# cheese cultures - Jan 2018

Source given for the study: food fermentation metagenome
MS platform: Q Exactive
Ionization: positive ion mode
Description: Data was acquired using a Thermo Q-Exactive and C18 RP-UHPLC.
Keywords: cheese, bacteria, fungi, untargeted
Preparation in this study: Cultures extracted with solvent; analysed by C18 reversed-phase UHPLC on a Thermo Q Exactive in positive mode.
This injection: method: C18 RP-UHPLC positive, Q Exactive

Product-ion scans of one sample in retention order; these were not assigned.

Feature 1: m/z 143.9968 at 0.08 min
{"peak_list": [[56.9653,5],[70.0129,5],[79.0180,29],[84.9598,100],[88.0232,14],[97.0076,14],[102.0129,4],[102.9702,20],[120.0236,49],[120.9808,7],[122.0192,62]]}

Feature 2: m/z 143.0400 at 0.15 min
{"peak_list": [[56.9653,6],[70.0128,9],[79.0180,58],[84.9598,100],[88.0232,32],[97.0076,17],[102.0130,9],[102.9702,19],[120.0235,93],[120.9807,7]]}

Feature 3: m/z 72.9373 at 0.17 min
{"peak_list": [[55.0547,100],[55.9349,7],[56.0499,4],[56.0581,7],[57.0577,31],[72.9374,45]]}

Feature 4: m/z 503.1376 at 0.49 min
{"peak_list": [[124.9374,7],[142.9480,100],[259.1026,15],[357.0797,30]]}

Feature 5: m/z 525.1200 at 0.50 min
{"peak_list": [[164.9301,100],[176.0658,5],[259.1027,17],[361.0512,5],[379.0616,13]]}

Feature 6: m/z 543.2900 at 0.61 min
{"peak_list": [[80.9479,5],[164.9303,7],[175.0457,5],[195.1129,17],[254.1610,100],[255.1647,6],[283.0657,16],[305.1087,8]]}

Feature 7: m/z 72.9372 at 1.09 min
{"peak_list": [[53.0392,4],[55.0547,100],[56.0499,5],[56.0580,6],[57.0578,28],[72.9374,18]]}

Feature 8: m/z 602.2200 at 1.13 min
{"peak_list": [[72.9373,11],[157.0061,21],[187.0160,31],[200.0002,32],[266.0465,24],[284.0806,34],[287.0569,31],[297.0540,12],[299.0685,19],[312.0756,11],[314.0669,100],[332.0783,12],[408.1105,10],[440.1369,21]]}

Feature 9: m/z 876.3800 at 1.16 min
{"peak_list": [[266.0471,8],[270.0654,6],[284.0818,18],[287.0566,20],[297.0525,6],[312.0763,8],[314.0664,100],[332.0774,26],[346.0931,9],[378.1021,7],[408.1104,7],[440.1357,19],[458.1461,19],[602.2228,10]]}

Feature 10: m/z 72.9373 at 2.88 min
{"peak_list": [[55.0548,100],[55.9350,6],[56.0582,6],[57.0578,29],[72.9374,41]]}

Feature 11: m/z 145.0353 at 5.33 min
{"peak_list": [[62.9295,5],[81.0145,5],[84.9600,5],[97.0078,8],[100.0216,6],[118.0651,26],[121.9662,36],[122.0193,100],[145.0355,5]]}

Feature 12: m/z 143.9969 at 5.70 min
{"peak_list": [[56.9653,11],[70.0128,19],[79.0180,100],[84.9598,7],[88.0232,45],[120.0236,4],[121.9661,8],[122.0192,11]]}

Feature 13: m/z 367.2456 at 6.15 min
{"peak_list": [[54.9317,3],[70.0652,4],[110.0715,4],[178.1328,3],[251.1511,4],[367.2472,100]]}

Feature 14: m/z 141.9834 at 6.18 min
{"peak_list": [[56.9653,11],[70.0129,19],[79.0181,100],[88.0232,49],[118.9674,11]]}

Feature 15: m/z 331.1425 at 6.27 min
{"peak_list": [[131.0014,7],[149.0122,9],[229.1112,35],[247.1216,100],[265.1322,28],[269.2653,6],[270.1380,6],[285.1385,13],[303.1476,9],[331.1439,9]]}

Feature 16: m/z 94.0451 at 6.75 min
{"peak_list": [[53.9979,5],[67.0545,9],[71.0294,100],[72.0282,5],[80.0345,21],[91.0542,5]]}

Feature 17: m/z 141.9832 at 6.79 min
{"peak_list": [[56.9653,9],[70.0128,19],[79.0180,100],[88.0232,48],[118.9674,15]]}

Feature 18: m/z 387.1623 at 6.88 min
{"peak_list": [[56.9652,10],[136.9213,13],[154.9321,35],[172.9427,100],[190.9532,59],[195.9592,6],[323.1194,35],[341.1306,100],[342.1344,5],[346.1366,4],[359.1407,10],[364.1460,10]]}

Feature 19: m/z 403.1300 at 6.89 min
{"peak_list": [[99.0438,6],[106.8747,6],[113.9637,100],[131.9744,34],[151.8260,6],[211.9306,48],[257.1202,8],[259.1355,32],[264.2733,7],[282.7369,6],[283.2615,7],[300.1626,8],[339.0939,8],[389.3484,7]]}

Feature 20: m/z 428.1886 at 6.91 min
{"peak_list": [[56.9653,6],[136.9214,6],[154.9320,22],[172.9427,56],[190.9532,41],[323.1196,31],[341.1306,100],[342.1332,6],[346.1348,4],[359.1410,11],[364.1460,11]]}

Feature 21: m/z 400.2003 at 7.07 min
{"peak_list": [[112.9909,5],[131.0016,6],[149.0123,4],[239.1307,8],[257.1424,92],[258.1458,5],[275.1528,100],[276.1564,6],[280.1578,6],[293.1631,5],[298.1688,6],[313.1682,29],[331.1788,8],[359.1743,43]]}

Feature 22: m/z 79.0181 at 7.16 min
{"peak_list": [[52.0186,3],[53.0027,4],[53.0391,5],[61.0111,24],[62.0189,6],[63.9982,68],[79.0214,100]]}

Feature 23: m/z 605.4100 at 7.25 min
{"peak_list": [[88.1101,5],[153.1442,5],[253.8447,5],[309.1721,25],[317.1793,23],[327.1843,100],[333.1729,24],[335.1878,48],[345.1958,31],[353.2004,25],[490.7911,6]]}

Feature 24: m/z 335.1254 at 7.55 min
{"peak_list": [[67.0546,5],[71.0856,5],[81.0699,7],[95.0858,7],[133.1015,5],[165.1274,6],[219.1392,5],[271.0981,6],[293.2078,5],[335.1255,100]]}

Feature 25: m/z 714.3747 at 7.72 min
{"peak_list": [[62.9821,6],[88.9974,37],[162.9070,12],[273.1798,100],[274.1833,7],[373.1053,4],[376.1288,31],[390.1096,5],[394.1399,8],[714.3741,20]]}

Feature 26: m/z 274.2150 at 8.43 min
{"peak_list": [[70.0654,11],[88.0756,9],[94.0651,6],[106.0860,9],[107.0855,7],[109.1006,9],[113.0595,7],[130.0863,5],[147.1169,6],[162.0913,8],[163.1078,7],[256.2618,7],[257.2255,5],[274.2168,100]]}

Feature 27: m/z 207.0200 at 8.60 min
{"peak_list": [[84.9597,5],[115.9640,100],[116.9723,5],[133.9746,32],[156.9907,9],[165.9909,7],[184.0015,11]]}

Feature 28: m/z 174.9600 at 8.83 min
{"peak_list": [[92.9040,21],[116.9719,10],[133.9303,38],[134.0712,9],[148.0862,4],[151.9408,100],[169.9513,13],[174.9563,11]]}

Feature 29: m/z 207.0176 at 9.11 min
{"peak_list": [[115.9641,100],[116.9724,4],[133.9746,32],[156.9907,9],[165.1136,5],[165.9910,7],[184.0014,11]]}

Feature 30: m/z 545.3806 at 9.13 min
{"peak_list": [[71.0859,3],[159.9308,3],[164.9226,6],[178.9020,31],[317.2104,11],[373.2355,5],[468.3189,3],[545.3794,100]]}
